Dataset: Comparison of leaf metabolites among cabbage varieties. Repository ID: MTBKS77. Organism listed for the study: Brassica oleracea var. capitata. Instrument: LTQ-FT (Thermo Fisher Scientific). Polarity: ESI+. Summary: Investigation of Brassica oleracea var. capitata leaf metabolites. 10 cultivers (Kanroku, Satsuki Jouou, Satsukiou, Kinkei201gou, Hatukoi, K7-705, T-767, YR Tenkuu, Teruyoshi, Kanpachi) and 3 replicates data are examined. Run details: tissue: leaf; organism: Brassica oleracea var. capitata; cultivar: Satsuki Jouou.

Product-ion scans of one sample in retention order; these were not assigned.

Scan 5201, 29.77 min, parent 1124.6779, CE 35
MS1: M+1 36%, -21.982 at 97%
994.5936 : 61
995.6294 : 68
1037.6685 : 40
1038.6719 : 46
1065.7007 : 1000
1066.6584 : 940
1095.6318 : 35
1096.7114 : 42
1105.7217 : 214
1106.6505 : 239

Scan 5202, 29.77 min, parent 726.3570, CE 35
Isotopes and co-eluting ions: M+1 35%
365.1357 : 260
383.1049 : 363
384.2146 : 606
474.3843 : 310
578.9284 : 271
596.4222 : 317
609.3318 : 959
627.4648 : 644
628.3894 : 309
708.2308 : 1000

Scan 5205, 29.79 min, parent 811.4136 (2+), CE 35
666.0505 : 161
680.0833 : 625
680.9914 : 122
722.6589 : 183
736.3149 : 712
737.0334 : 1000
788.1402 : 284
793.2772 : 134
1164.5759 : 188
1165.5295 : 164

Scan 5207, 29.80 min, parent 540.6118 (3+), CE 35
177.1195 : 381
283.2468 : 415
309.8669 : 364
378.2531 : 726
441.4636 : 794
472.0535 : 1000
481.5338 : 600
519.9010 : 724
522.1329 : 598
526.1379 : 508

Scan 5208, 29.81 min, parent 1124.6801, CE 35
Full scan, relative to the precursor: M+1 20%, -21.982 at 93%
994.5764 : 79
995.6909 : 62
1037.7206 : 36
1038.6445 : 35
1065.6230 : 1000
1066.6108 : 884
1095.5724 : 35
1096.6823 : 41
1105.6610 : 250
1106.6721 : 227

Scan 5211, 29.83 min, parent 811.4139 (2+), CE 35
666.3316 : 145
680.1587 : 486
680.9719 : 126
722.6127 : 120
736.6549 : 1000
737.4506 : 258
788.2452 : 178
1164.5472 : 131
1165.5432 : 149
1222.6646 : 86

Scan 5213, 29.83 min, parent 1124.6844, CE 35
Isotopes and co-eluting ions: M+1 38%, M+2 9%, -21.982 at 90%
994.5723 : 57
995.6316 : 63
1037.6658 : 35
1038.6792 : 35
1065.6753 : 859
1066.6575 : 1000
1095.6731 : 31
1096.7349 : 31
1105.6753 : 242
1106.7107 : 243

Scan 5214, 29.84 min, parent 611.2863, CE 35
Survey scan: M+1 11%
195.1173 : 138
366.2730 : 125
397.2879 : 460
398.3002 : 1000
399.2475 : 175
437.2628 : 117
448.2567 : 414
449.2311 : 972
450.1675 : 181
578.2733 : 345

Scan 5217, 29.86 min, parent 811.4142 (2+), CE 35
666.0898 : 193
680.0989 : 875
681.0042 : 199
722.6735 : 201
736.3020 : 878
736.9192 : 1000
737.5215 : 274
788.1329 : 344
1164.5061 : 265
1165.5349 : 201

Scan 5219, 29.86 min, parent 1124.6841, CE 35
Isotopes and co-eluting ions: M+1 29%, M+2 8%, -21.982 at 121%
994.6294 : 68
995.5999 : 78
1037.6932 : 33
1038.6675 : 38
1065.6871 : 1000
1066.6648 : 948
1095.6653 : 35
1096.6382 : 47
1105.6710 : 204
1106.6857 : 252

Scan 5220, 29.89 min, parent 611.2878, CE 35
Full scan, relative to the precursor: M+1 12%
195.0922 : 159
397.2367 : 449
398.2230 : 968
399.2218 : 271
437.2243 : 123
448.2342 : 391
449.2391 : 1000
450.2047 : 292
578.3300 : 291
579.3536 : 111

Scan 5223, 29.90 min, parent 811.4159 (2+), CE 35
666.2068 : 132
680.0984 : 476
680.9870 : 122
722.7057 : 130
736.6091 : 1000
737.3985 : 253
788.2289 : 186
793.5736 : 127
1164.5461 : 149
1165.4980 : 118
